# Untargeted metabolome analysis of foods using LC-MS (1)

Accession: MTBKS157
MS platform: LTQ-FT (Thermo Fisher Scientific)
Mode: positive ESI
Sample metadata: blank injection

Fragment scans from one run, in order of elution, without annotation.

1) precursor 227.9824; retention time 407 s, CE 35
(186.992 100)

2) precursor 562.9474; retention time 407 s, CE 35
(544.710 100) (545.433 77) (498.292 38)

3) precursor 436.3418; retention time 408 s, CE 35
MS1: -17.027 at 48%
(391.043 100)

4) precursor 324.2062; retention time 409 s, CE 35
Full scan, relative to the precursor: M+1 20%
(268.180 100)

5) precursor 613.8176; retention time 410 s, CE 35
(381.235 100) (605.537 96) (492.541 73) (358.228 64) (408.995 52) (411.018 39)
(356.154 37) (357.039 37) (567.813 27) (594.978 24)

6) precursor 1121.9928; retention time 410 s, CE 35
(990.198 100) (890.093 67) (878.180 20) (991.047 13) (778.054 12) (790.057 11)
(678.334 10) (644.976 6) (758.219 5) (667.312 5) (446.108 5)

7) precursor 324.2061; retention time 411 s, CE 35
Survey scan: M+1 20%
(268.179 100) (212.076 4)

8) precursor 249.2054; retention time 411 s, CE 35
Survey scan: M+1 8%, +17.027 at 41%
(172.985 100) (231.101 16) (174.935 14) (116.947 10) (193.061 5) (204.983 3)

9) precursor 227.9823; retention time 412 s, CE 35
(186.927 100)

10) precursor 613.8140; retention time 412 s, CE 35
(605.501 100) (571.300 53) (350.987 36) (355.285 34) (515.061 34) (266.936 31)
(356.031 27) (595.530 26) (525.996 25) (353.020 18) (584.489 14)

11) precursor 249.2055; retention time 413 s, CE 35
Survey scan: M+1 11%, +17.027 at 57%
(172.966 100) (231.048 13) (203.213 7) (116.859 7) (174.928 6) (193.161 4)
(100.915 3)

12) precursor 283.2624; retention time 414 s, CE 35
(265.171 100) (241.830 43) (247.284 37) (133.050 22) (135.069 17) (177.105 14)
(213.011 8) (151.115 6) (191.165 6) (123.072 5) (259.733 5) (88.875 4)
(167.067 4) (121.020 3)
